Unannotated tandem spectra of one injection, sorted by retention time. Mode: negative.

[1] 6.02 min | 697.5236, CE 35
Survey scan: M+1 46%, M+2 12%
mz,intensity
129.1329,19
231.1572,22
260.0641,21
265.9138,24
271.8519,26
281.2466,100
295.2270,33
404.0896,28
429.3829,23
445.7133,21

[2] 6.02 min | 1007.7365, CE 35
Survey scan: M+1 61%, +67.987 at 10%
mz,intensity
138.8535,8
158.9392,8
178.8151,9
200.8766,9
204.1163,8
281.2471,100
293.2105,46
295.2263,13
329.2296,20
694.0514,10
736.0569,11
741.7659,12
803.8005,10
833.7789,11

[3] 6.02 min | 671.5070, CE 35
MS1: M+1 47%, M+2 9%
mz,intensity
80.5295,12
98.2131,13
147.2917,18
147.3012,16
147.3111,58
147.3202,27
147.3302,28
147.3388,16
173.4048,100
255.2321,31
282.3769,15
291.4467,14
445.6891,13
610.3347,14

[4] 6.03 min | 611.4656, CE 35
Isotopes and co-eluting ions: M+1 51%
mz,intensity
89.9309,9
99.0084,15
130.0147,11
225.1123,28
243.1231,18
297.2151,10
350.0117,9
391.2325,10
433.2769,13
447.4516,9
557.4878,12
565.3751,23
580.9065,10
611.4661,100

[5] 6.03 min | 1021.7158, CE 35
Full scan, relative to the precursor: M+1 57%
mz,intensity
128.9243,9
175.2235,12
183.0585,11
273.9758,13
280.8403,13
281.2469,100
287.0513,13
293.2102,23
297.2414,19
299.9491,14
469.9018,15
538.6834,17
550.6581,14
957.7044,16

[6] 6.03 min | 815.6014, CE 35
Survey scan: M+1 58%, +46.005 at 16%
mz,intensity
179.1068,10
197.1172,14
241.1069,2
253.2162,8
255.2318,19
279.2319,16
281.2471,8
295.9420,3
369.2493,3
476.7700,3
553.3739,15
577.3730,8
789.9312,3
815.6022,100

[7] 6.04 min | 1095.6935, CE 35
mz,intensity
113.9808,52
119.9046,67
140.1004,56
184.0393,76
195.9610,69
197.8604,64
284.1101,71
327.0522,82
505.2842,81
671.2719,78
1091.8304,100

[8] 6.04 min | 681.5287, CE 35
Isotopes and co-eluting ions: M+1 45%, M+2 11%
mz,intensity
137.3687,13
147.2865,16
147.2965,20
147.3056,38
147.3160,50
147.3253,26
147.3352,14
172.8716,10
173.4069,100
196.1469,11
252.6978,13
425.7319,15

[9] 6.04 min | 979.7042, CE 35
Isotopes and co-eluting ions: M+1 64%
mz,intensity
240.7900,27
253.2155,34
255.2313,100
281.2474,37
295.2267,31
297.2415,31
307.1231,28
390.7206,32
464.5638,30
484.8113,27
557.4507,29
802.8663,33
904.8441,31
933.6871,35

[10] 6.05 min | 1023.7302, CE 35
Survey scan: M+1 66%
mz,intensity
171.1015,14
209.1164,10
232.0874,5
277.2162,6
281.2468,100
291.1951,10
293.2104,29
295.2272,9
309.2053,10
310.1600,6
327.2159,8
329.2310,12
735.5524,6
859.4894,6

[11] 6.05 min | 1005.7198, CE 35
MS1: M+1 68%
mz,intensity
103.8575,15
113.0976,18
126.0100,19
182.7827,24
189.0225,23
270.9487,29
281.2473,100
295.2258,59
602.2146,29
637.0949,28
769.2505,31
832.8258,30
847.0467,29
896.5560,34

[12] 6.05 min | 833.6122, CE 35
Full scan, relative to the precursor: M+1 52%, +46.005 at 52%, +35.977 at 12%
mz,intensity
125.0962,4
160.0939,4
171.1015,4
197.1169,8
215.1272,5
241.1068,4
244.2638,3
253.2153,13
255.2311,7
279.2310,11
281.2466,28
765.5836,13
787.4424,7
833.6104,100

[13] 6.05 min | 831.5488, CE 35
mz,intensity
98.1331,16
112.9849,100
131.1590,22
137.8398,20
176.7847,26
241.2037,25
255.2313,31
279.2316,60
281.2469,97
400.6910,28
681.3780,40
703.5392,48
713.7291,30
737.3821,32

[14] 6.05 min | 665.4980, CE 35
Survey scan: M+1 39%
mz,intensity
79.9352,50
92.8855,51
109.8505,51
111.0810,100
255.2331,60
323.9156,49
454.5252,59
496.4337,53

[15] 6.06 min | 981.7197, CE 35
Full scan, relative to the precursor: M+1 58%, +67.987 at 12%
mz,intensity
197.9485,9
255.2314,100
281.2469,18
285.7035,10
293.2107,38
295.2265,15
330.1617,9
333.0172,10
344.6665,12
390.7752,10
449.9477,10
562.9877,11
750.6882,13
935.6577,13

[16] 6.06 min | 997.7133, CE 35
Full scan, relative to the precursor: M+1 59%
mz,intensity
171.1023,13
221.0583,7
236.9282,7
238.9702,7
255.2315,100
278.9873,6
281.2468,14
293.2108,26
295.2261,17
309.2051,7
329.2321,15
882.9160,7
915.4807,7
978.9064,7

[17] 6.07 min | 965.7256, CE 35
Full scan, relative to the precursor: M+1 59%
mz,intensity
169.1619,57
197.2029,60
198.9176,57
205.2141,60
255.2318,100
286.8659,59
309.3499,69
331.0901,64
419.2417,72
523.8536,76
561.1796,72
602.9135,68
647.9875,88
774.8259,68

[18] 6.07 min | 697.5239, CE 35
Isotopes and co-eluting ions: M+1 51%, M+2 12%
mz,intensity
173.1467,23
218.2594,22
281.2469,100
307.7463,24
480.2950,42
581.8969,29
612.3942,45

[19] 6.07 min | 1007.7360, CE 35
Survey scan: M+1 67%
mz,intensity
127.9218,5
171.1013,6
244.8706,8
281.2471,100
293.2106,43
295.2263,15
305.9831,7
323.7686,7
329.2311,20
415.9335,8
556.1157,8
899.4600,8

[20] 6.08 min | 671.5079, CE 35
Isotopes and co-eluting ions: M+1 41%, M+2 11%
mz,intensity
87.1041,36
112.1417,43
255.2323,100
266.8539,46
473.8141,42
648.5541,50

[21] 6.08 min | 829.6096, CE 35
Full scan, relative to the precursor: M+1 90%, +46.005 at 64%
mz,intensity
125.0964,7
150.0244,6
167.1068,8
206.9944,6
242.0979,8
273.9568,7
279.2325,21
281.2472,14
527.1957,9
565.3734,8
567.3871,12
610.3253,8
611.3686,7
829.6148,100

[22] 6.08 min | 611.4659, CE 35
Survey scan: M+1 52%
mz,intensity
99.0084,19
125.0964,22
167.0894,16
225.1121,31
313.6889,17
391.2336,27
400.2896,21
433.2791,24
565.3749,38
611.4661,100

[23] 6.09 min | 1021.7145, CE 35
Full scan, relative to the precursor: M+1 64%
mz,intensity
113.1489,6
148.9127,7
163.0938,9
171.7873,8
183.8832,8
205.0859,10
214.7518,10
281.2469,100
293.2109,35
295.2262,22
297.2424,14
300.8035,10

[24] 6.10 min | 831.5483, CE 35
mz,intensity
90.1087,12
103.0209,16
104.0101,17
112.9849,90
126.8342,18
175.1745,29
255.2316,28
259.2559,23
279.2310,32
281.2474,77
493.5641,25
600.7469,25
600.8110,25
703.5364,100

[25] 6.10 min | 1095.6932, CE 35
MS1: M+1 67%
mz,intensity
105.9029,54
144.8595,65
169.9832,59
217.2052,77
300.2472,89
341.1089,100
393.4134,84
563.0729,93
705.0872,82
708.6725,95

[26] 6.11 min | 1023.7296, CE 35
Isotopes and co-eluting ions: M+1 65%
mz,intensity
155.1070,7
171.1019,11
255.2324,9
281.2471,100
282.2495,7
291.1952,8
293.2104,26
295.2267,8
297.2416,6
309.2052,10
401.9066,7
471.1998,6
491.7969,6
509.8883,6

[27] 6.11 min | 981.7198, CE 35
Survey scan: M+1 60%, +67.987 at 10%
mz,intensity
97.0295,6
145.8844,7
192.0971,9
255.2316,100
281.2471,12
285.0414,11
293.2107,65
295.2263,12
311.2200,16
329.2315,17
378.4462,13
478.9504,11
690.4983,12
692.4155,10

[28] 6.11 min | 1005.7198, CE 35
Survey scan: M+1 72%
mz,intensity
158.1810,24
179.8524,21
222.8163,24
235.9063,20
281.2474,100
292.9676,24
293.2111,45
295.2254,47
297.2412,29
345.0112,22
410.4941,23
583.7463,23
654.8820,26
793.9793,24

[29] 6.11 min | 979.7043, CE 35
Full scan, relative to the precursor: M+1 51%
mz,intensity
140.0317,15
192.1981,19
235.8126,17
247.1632,20
255.2314,100
281.2463,21
293.2110,20
295.2256,37
358.7944,17
383.3824,19
637.8202,19
682.6010,21
711.9432,20
897.6918,20

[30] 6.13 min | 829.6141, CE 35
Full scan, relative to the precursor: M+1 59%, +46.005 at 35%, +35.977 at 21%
mz,intensity
125.0970,4
139.1120,5
167.1070,16
185.1169,7
279.2314,18
281.2468,20
416.1514,4
493.1164,4
497.5462,4
535.3401,4
565.3724,9
567.3878,12
756.7477,4
829.6163,100

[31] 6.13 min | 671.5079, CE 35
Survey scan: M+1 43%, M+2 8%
mz,intensity
123.9134,27
255.2315,100
262.2431,29
402.1420,28
470.1145,29
502.5998,27
571.7030,27
594.4579,31

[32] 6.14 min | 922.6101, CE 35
mz,intensity
97.8617,7
108.0220,7
130.8968,10
186.1753,13
251.7814,15
294.2086,19
492.3883,14
534.4874,25
792.6035,37
876.6010,100

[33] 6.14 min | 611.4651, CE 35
mz,intensity
80.9276,60
92.9881,56
128.0933,56
148.0396,57
311.1732,66
391.2307,79
433.2769,69
505.3179,67
507.1248,60
611.4657,100

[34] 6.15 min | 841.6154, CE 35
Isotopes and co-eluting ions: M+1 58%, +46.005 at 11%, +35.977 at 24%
mz,intensity
137.8270,4
176.1742,4
179.1067,7
197.1171,15
253.2161,7
279.2311,17
281.2471,24
381.4638,5
458.8118,5
577.3726,10
579.3855,10
789.3124,5
795.5648,13
841.6160,100

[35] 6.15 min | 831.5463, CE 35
mz,intensity
112.9850,52
125.1126,53
130.8597,62
158.8873,63
161.2116,55
204.0300,62
253.2178,70
281.2469,100
302.8001,65
336.7157,78
703.5328,79
719.1030,78
744.4563,85
761.1686,74

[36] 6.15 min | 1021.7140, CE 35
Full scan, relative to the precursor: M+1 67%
mz,intensity
180.1325,9
197.8485,9
251.1730,8
254.7396,8
276.2181,8
279.2319,10
281.2469,100
289.1789,10
293.2107,21
295.2262,16
482.5551,10
572.7883,10
672.2114,11
867.7213,10

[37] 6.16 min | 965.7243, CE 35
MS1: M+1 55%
mz,intensity
114.9493,35
139.9230,36
172.8596,43
193.2068,41
255.2316,100
357.3562,51
358.2950,48
392.1754,52
402.2327,51
414.1066,50
423.2436,47
455.7416,49
507.2032,56
836.3841,55

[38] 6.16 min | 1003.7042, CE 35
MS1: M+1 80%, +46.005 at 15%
mz,intensity
110.9617,14
112.9800,14
122.1237,16
180.8571,20
230.9010,21
255.2315,31
281.2469,100
297.2421,45
328.7255,20
485.3659,22
524.1467,23
910.9835,23
921.6881,30
939.6820,46

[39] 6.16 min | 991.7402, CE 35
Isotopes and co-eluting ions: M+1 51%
mz,intensity
106.1184,28
128.0868,28
148.1699,33
152.9860,37
158.1416,33
221.0413,43
281.2471,100
295.2254,51
334.0114,38
431.1836,46
569.3383,42
814.6310,52
849.9279,54
899.6570,50

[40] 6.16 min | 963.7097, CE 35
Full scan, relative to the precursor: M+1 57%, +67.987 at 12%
mz,intensity
140.8621,26
248.9854,32
250.0124,34
253.2165,63
255.2313,100
281.2464,42
285.8796,32
305.2877,35
306.9520,34
313.2685,34
375.8345,30
509.8704,36
708.1220,36
761.5923,41

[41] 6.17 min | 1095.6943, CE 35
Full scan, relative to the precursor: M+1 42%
mz,intensity
128.9763,65
133.1251,66
157.0640,75
288.8848,88
445.8415,88
646.9095,90
798.0931,88
807.3069,100
1034.6710,96

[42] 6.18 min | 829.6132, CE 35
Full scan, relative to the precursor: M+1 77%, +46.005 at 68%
mz,intensity
90.1217,4
115.0981,4
118.9408,5
118.9807,5
162.9886,7
167.1063,16
185.1166,7
279.2315,28
281.2470,23
499.1801,8
565.3752,14
567.3879,10
829.6150,100

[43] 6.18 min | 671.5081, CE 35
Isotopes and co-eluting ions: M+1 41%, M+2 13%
mz,intensity
132.9543,38
136.0521,43
248.1278,45
255.2316,100
300.7403,44
341.3752,45
418.7476,46
504.4266,41
551.6956,49
576.2430,47

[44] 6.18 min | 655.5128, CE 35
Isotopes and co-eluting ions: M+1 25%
mz,intensity
441.9447,100
473.1617,90
480.2920,95
480.9375,99

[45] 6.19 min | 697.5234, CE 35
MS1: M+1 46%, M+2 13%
mz,intensity
146.9720,24
153.2024,24
209.0435,23
225.8016,24
232.7577,26
263.7281,25
281.2469,100
480.2953,52
519.6144,24
528.2076,26
552.7957,28
612.3914,35
647.6348,27

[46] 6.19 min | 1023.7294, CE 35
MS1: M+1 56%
mz,intensity
126.8583,15
281.2472,100
282.2508,57
293.2096,25
310.9438,15
347.9320,14
633.1533,20

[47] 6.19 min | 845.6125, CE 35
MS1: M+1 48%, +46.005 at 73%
mz,intensity
128.9377,12
168.1572,13
168.1857,13
170.8412,14
185.1172,15
223.7916,14
255.2320,32
281.2470,31
286.0669,14
332.3628,15
367.1117,24
725.4846,17
777.5867,64
845.6108,100

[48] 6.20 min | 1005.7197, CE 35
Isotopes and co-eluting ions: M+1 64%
mz,intensity
155.1068,18
205.0806,12
209.1172,17
281.2467,100
293.2115,16
295.2267,28
354.7966,13
375.0765,14
432.9927,13
460.9667,13
469.3124,14
500.7541,13
506.7515,13
675.0333,13

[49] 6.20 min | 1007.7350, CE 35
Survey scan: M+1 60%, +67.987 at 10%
mz,intensity
103.9513,3
134.9201,5
153.1058,6
228.7493,6
281.2469,100
285.0658,7
293.2106,40
295.2259,12
296.9586,7
329.2323,17
429.9761,7

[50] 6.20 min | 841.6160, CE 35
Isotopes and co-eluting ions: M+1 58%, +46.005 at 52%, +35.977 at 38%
mz,intensity
125.1142,9
125.8446,10
130.9247,12
134.8518,9
136.9107,9
163.0059,12
197.1172,27
218.0034,11
279.2315,15
281.2471,37
521.9117,15
777.5460,21
795.5599,37
841.6163,100

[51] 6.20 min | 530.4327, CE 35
mz,intensity
84.0085,100
276.3170,40
310.3454,34
351.3234,30
397.8257,33

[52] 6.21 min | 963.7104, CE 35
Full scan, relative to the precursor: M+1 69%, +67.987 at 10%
mz,intensity
117.0011,32
127.0606,38
147.0425,41
190.0213,39
195.1994,45
255.2319,100
281.2469,70
304.3597,44
344.7144,46
520.2254,46
559.3647,67
675.7584,52
734.2831,53
761.5997,49

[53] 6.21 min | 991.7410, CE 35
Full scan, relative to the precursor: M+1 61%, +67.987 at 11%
mz,intensity
101.0049,28
141.1568,33
149.0016,47
159.8858,41
166.8425,52
281.2466,100
333.0533,47
369.2029,45
390.1048,45
407.6795,52
639.2247,55
645.9873,51
844.5524,51

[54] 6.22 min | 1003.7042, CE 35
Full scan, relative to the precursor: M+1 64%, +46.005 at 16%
mz,intensity
100.9327,11
122.8953,17
131.1021,17
135.8223,16
148.1554,17
148.9233,18
158.0934,19
281.2471,100
295.2260,34
466.3448,23
595.5546,24
815.9997,24

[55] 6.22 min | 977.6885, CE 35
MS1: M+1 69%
mz,intensity
105.8639,16
112.9845,21
113.8879,16
118.9081,20
248.0559,23
251.8884,21
253.2149,28
255.2313,100
281.2466,23
309.7733,23
346.0265,24
503.9468,28
784.3885,29
913.6715,33

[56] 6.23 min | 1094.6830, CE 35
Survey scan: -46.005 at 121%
mz,intensity
105.0780,49
118.9619,52
250.1539,75
629.9630,83
727.3123,76
738.8051,100
893.5389,90

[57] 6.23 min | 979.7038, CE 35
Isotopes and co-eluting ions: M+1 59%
mz,intensity
155.1069,20
255.2316,100
281.2473,33
295.2263,30
298.2471,18
400.9846,19
496.6762,18
627.1191,19
632.0649,19
683.5795,20
697.2644,20
710.6495,22
768.4286,19
979.6930,20

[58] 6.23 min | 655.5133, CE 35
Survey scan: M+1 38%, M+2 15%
mz,intensity
165.8208,90
203.2413,68
238.8021,80
255.2002,78
275.2000,100
532.6159,82
631.4191,77

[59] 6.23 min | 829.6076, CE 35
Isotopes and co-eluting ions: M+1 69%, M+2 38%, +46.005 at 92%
mz,intensity
204.8069,12
207.1174,10
221.0378,9
230.0503,10
279.2314,20
281.2468,30
359.8216,9
392.2144,9
414.1765,9
414.2819,10
422.0394,11
548.7101,11
780.0569,12
829.6096,100

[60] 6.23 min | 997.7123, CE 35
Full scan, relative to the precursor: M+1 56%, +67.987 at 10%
mz,intensity
101.0254,7
170.8997,12
171.1013,23
218.0688,12
255.2314,100
281.2468,19
293.2111,15
295.2246,17
309.2063,18
417.2397,15
574.3867,14
959.6821,15

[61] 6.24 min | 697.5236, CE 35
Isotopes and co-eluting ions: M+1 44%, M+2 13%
mz,intensity
178.0686,16
189.8363,15
204.1697,14
208.8536,13
281.2467,100
295.2260,24
366.6992,17
447.2877,16
454.6996,16
480.2946,28
673.0124,16

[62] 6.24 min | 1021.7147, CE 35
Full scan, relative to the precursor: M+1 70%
mz,intensity
102.0409,4
118.9890,4
119.0281,5
186.8361,6
191.9144,6
199.0943,6
255.2318,8
277.2144,11
281.2471,100
282.2498,7
293.2107,32
295.2264,16
392.0848,7
922.1292,8

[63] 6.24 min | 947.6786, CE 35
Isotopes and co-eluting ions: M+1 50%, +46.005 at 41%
mz,intensity
125.0963,22
129.0548,49
229.1290,19
230.9551,18
243.7977,18
255.2313,77
281.2470,72
284.0724,17
302.0265,18
621.0447,20
655.1718,18
761.5900,65
817.6147,100
947.6710,46

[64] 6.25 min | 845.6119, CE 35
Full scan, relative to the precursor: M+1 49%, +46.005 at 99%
mz,intensity
105.0539,26
208.1476,29
239.2847,39
243.2989,32
243.8418,28
255.2318,54
275.1642,34
281.2466,66
385.8013,32
473.8909,32
777.5847,67
785.6141,76
843.4332,33
845.6157,100

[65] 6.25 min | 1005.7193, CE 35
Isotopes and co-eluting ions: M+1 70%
mz,intensity
106.8766,8
109.9887,8
113.9923,9
115.0988,9
140.1055,11
221.9796,14
266.0959,12
279.2307,18
281.2470,100
295.2261,26
317.9037,13
653.8872,15

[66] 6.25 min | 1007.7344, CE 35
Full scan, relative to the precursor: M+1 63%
mz,intensity
114.8520,6
152.0548,8
176.9451,8
240.8792,9
255.2321,10
281.2470,100
293.2105,54
329.2318,31
353.2297,10
602.0956,12
692.3842,9
970.1888,10
999.4041,11

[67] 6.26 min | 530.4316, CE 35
mz,intensity
78.2521,13
84.0086,41
90.4404,14
92.5395,12
106.5158,15
106.5195,16
110.2689,13
121.3670,14
173.4006,38
173.4097,100
212.6792,16
250.5181,13
349.5313,16

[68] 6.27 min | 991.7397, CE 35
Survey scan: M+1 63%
mz,intensity
281.2473,100
307.9132,42
351.0260,38
682.6119,43
699.9506,44

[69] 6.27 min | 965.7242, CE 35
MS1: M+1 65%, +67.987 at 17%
mz,intensity
132.8636,46
149.0267,48
212.8515,46
255.2318,100
313.0619,63
403.8168,55
569.3912,63

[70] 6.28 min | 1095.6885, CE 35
mz,intensity
205.9481,70
262.1141,70
280.9736,68
287.2270,76
328.2090,84
367.7451,75
407.3570,75
485.2929,77
533.5488,75
555.3632,73
586.3027,81
605.3171,91
654.6024,90
960.7603,100

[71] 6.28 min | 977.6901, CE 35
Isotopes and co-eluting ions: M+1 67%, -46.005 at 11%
mz,intensity
117.9877,25
123.9666,21
126.8321,21
156.9344,26
199.9625,31
253.2162,42
255.2317,100
273.9347,33
281.2468,38
457.9007,33
920.7730,35

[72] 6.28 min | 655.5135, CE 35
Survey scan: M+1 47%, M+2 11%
mz,intensity
80.8721,72
87.9403,75
146.9648,88
154.1807,100
171.8330,74
243.1857,87
253.2502,71
273.2547,72
313.3454,78
404.2972,73
577.2352,93

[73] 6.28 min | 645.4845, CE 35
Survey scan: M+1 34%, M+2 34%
mz,intensity
168.8109,71
174.9564,58
198.1948,59
242.9757,55
289.0147,55
346.8684,60
509.3309,100
599.3806,84

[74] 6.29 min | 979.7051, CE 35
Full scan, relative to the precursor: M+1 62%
mz,intensity
105.8856,8
113.0890,9
115.9963,9
123.9097,10
144.1108,9
145.8607,9
149.1365,12
255.2314,100
281.2480,18
293.2093,29
295.2259,32
509.0540,15
937.5616,16

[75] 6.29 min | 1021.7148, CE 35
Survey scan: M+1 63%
mz,intensity
124.1003,6
153.0912,8
281.2472,100
285.3532,6
293.2108,22
295.2248,11
352.8832,6
449.8894,6
508.2343,6
568.9745,6
720.4345,7

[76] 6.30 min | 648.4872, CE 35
mz,intensity
195.0117,46
396.1008,40
480.2959,100
594.4272,42

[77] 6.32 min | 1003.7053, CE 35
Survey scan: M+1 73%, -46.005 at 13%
mz,intensity
105.0821,15
116.0180,16
123.0852,22
255.2313,29
281.2470,100
295.2254,58
297.2424,29
330.2472,29
668.2366,27
671.8069,29
682.0352,26
951.9025,27

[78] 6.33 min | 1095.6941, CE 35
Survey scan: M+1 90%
mz,intensity
119.9707,48
172.8888,61
184.1405,65
302.2716,73
331.9009,82
441.1330,100
460.8087,77
680.2319,75
741.6650,77
815.7229,98

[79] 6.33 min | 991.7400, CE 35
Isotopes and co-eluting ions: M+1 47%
mz,intensity
118.9250,27
160.1920,30
213.2250,32
281.2471,100
475.3693,41
685.3954,35
746.4857,40
934.8688,35

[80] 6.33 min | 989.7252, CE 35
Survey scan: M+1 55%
mz,intensity
159.0276,36
171.8606,29
179.9527,26
255.2310,61
281.2467,100
293.2098,40
654.3542,39
706.0557,37
728.7819,37
764.2009,44
794.7239,41
874.1686,35

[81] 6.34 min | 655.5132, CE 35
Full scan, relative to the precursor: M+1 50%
mz,intensity
78.9274,98
111.0047,77
120.8582,81
180.1817,87
181.1354,88
332.7498,94
459.2827,91
460.6786,98
558.9435,100

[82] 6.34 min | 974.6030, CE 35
mz,intensity
112.9851,74
156.8270,43
206.9767,47
268.7041,49
281.2475,67
456.9920,53
691.2055,57
706.9932,57
723.0850,54
788.6099,100
793.6540,57
825.6526,61
844.6321,59
860.6108,78

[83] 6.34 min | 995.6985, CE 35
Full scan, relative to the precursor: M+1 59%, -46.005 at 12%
mz,intensity
106.9614,7
122.9670,6
132.9006,6
171.1017,10
255.2316,100
277.2156,16
281.2473,12
293.2102,37
295.2268,26
306.1230,9
307.1904,11
322.1323,9
547.8514,8
960.4122,10

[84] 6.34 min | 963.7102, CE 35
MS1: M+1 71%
mz,intensity
120.9776,27
136.1287,27
255.2317,100
281.2473,48
287.0062,33
302.8000,35
375.3895,35
463.3965,41

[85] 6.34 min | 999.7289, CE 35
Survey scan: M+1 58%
mz,intensity
100.0010,11
128.1623,9
152.9723,11
153.0797,13
156.1845,13
176.8076,13
209.1175,13
222.2344,14
255.2318,100
295.2263,36
297.2419,31
309.1530,14
558.2764,14
725.7573,17

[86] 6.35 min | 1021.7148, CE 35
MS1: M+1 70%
mz,intensity
100.9293,4
112.9243,4
133.9081,4
137.8224,5
153.0919,6
171.1014,10
279.0648,6
281.2471,100
293.2107,25
295.2260,14
312.0338,6
689.1641,7
718.3461,7
930.8926,7

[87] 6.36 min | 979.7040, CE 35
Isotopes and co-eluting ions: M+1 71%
mz,intensity
147.1870,10
249.7681,11
255.2316,100
293.2104,17
295.2263,19
333.9622,11
359.2639,14
365.1001,14
432.3694,11
664.5836,12
730.4511,14
811.5898,12
867.3833,17
904.0778,13

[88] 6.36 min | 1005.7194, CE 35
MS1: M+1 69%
mz,intensity
188.0520,11
229.8038,11
255.2316,16
260.9192,11
281.2470,100
293.2119,18
295.2260,33
297.2414,16
301.9341,11
318.0128,11
346.2461,13
477.6624,11
581.5715,12
937.8544,11

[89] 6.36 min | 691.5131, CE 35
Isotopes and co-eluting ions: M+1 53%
mz,intensity
99.0080,100
149.0972,3
238.9988,3
301.2581,4
367.4268,3
391.2314,3
434.2299,3
454.0680,3
521.9243,3
527.0803,3
528.1324,3
576.1320,3
627.5178,37
645.5285,52

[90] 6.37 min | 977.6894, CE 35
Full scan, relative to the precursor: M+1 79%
mz,intensity
150.1566,19
153.0914,25
238.2915,20
253.2166,26
255.2313,100
270.8210,23
281.2479,29
355.3989,20
501.9663,21
573.3117,25
708.2523,24
896.6256,22
913.6701,31

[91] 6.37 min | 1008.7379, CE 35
mz,intensity
116.0043,25
184.7757,36
187.0205,43
211.7598,36
254.0153,41
281.2469,100
281.8029,39
317.7202,43
336.9979,38
343.2370,40
951.6947,49

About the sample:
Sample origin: Homo sapiens
Mass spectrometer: Obitrap ID-X Tribrid
Decomposition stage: Skeletonised
Method: HILIC, negative ESI, metabolomics
Material: tibial bone
Time: 872 days post-mortem
Clinical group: deceased body donor
Title: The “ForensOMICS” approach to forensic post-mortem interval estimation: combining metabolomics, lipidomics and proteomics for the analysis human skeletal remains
